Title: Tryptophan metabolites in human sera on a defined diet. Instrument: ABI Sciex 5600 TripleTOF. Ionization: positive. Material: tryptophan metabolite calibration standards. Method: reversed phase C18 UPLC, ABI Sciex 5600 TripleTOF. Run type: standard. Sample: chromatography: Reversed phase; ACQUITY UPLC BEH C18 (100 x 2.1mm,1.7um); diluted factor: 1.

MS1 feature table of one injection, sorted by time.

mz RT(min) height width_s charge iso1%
247.921 1.42 1.6e2 16 - -
218.954 1.42 1.5e2 16 - -
195.136 1.42 1.5e2 30 - -
464.502 1.42 1.4e2 14 - -
221.179 1.42 1.3e2 14 - -
293.892 1.42 1.2e2 9 - -
154.983 1.42 1.2e2 28 - -
358.249 1.42 1.1e2 14 - -
230.128 1.42 1.1e2 16 - -
372.148 1.42 1.1e2 9 - -
188.113 1.42 1.1e2 14 - -
170.099 1.42 9.2e1 21 - -
133.115 1.42 7.4e1 23 - -
211.167 1.42 7.2e1 11 - -
235.969 1.42 6.6e1 18 - -
177.182 1.42 6.2e1 16 - -
253.246 1.42 5.3e1 16 - -
161.113 1.42 5.0e1 14 - -
174.001 1.46 9.2e1 32 - -
158.097 1.46 8.9e1 69 - -
146.945 1.46 8.7e1 11 - -
105.965 1.46 5.5e1 21 - -
123.091 1.46 5.4e1 16 - -
125.998 1.50 7.5e1 46 - -
278.943 1.57 1.1e2 25 - -
147.969 1.57 7.6e1 16 - -
200.151 1.57 5.4e1 23 - -
174.094 1.57 5.4e1 16 - -
170.116 1.57 5.3e1 39 - -
148.109 1.61 8.3e1 25 - -
138.993 1.65 1.3e2 23 - -
185.005 1.65 1.0e2 37 - -
185.946 1.65 8.8e1 34 - -
171.163 1.65 7.6e1 21 - -
108.971 1.65 6.4e1 30 - -
178.107 1.65 5.2e1 25 - -
140.977 1.69 1.0e2 16 - -
202.131 1.69 8.5e1 18 - -
184.117 1.69 8.3e1 23 - -
235.231 1.69 4.8e1 21 - -
128.081 1.73 1.3e2 46 - -
128.044 1.73 1.2e2 46 - -
141.178 1.73 1.2e2 16 - -
200.095 1.73 1.0e2 30 - -
197.147 1.73 1.0e2 28 - -
181.000 1.73 9.3e1 32 - -
327.117 1.73 8.9e1 18 - -
85.108 1.73 8.8e1 34 - -
74.065 1.73 8.5e1 30 - -
108.054 1.73 8.2e1 21 - -
381.327 1.73 8.1e1 23 - -
181.116 1.73 8.0e1 18 - -
163.093 1.73 7.9e1 11 - -
150.093 1.73 7.7e1 21 - -
104.018 1.73 7.2e1 16 - -
99.124 1.73 7.1e1 11 - -
56.945 1.73 6.9e1 94 - -
127.088 1.73 6.9e1 14 - -
142.100 1.73 6.6e1 9 - -
148.054 1.73 6.5e1 18 - -
170.135 1.73 5.9e1 14 - -
82.021 1.73 5.4e1 37 - -
122.092 1.73 5.1e1 28 - -
135.008 1.77 2.3e2 9 - -
220.138 1.77 2.1e2 30 - -
355.117 1.77 2.0e2 14 - -
179.005 1.77 2.0e2 41 - -
241.913 1.77 1.7e2 32 - -
122.976 1.77 1.7e2 18 - -
139.052 1.77 1.6e2 11 - -
297.294 1.77 1.6e2 30 - -
213.948 1.77 1.6e2 30 - -
121.039 1.77 1.5e2 14 - -
144.118 1.77 1.5e2 18 - -
260.968 1.77 1.5e2 25 - -
445.176 1.77 1.4e2 16 - -
158.018 1.77 1.4e2 9 - -
230.921 1.77 1.4e2 9 - -
281.084 1.77 1.4e2 32 - -
155.195 1.77 1.3e2 34 - -
239.192 1.77 1.3e2 25 - -
279.192 1.77 1.2e2 23 - -
193.938 1.77 1.1e2 28 - -
127.160 1.77 1.1e2 16 - -
197.930 1.77 1.1e2 16 - -
145.049 1.77 1.1e2 53 - -
178.142 1.77 1.0e2 11 - -
156.116 1.77 1.0e2 23 - -
97.109 1.77 9.9e1 16 - -
226.287 1.77 9.8e1 32 - -
135.092 1.77 9.8e1 9 - -
131.131 1.77 9.7e1 18 - -
135.057 1.77 9.4e1 32 - -
137.004 1.77 9.1e1 62 - -
163.016 1.77 9.1e1 16 - -
81.943 1.77 9.1e1 16 - -
242.283 1.77 9.1e1 30 - -
270.312 1.77 9.1e1 25 - -
143.093 1.77 8.5e1 21 - -
172.150 1.77 8.1e1 11 - -
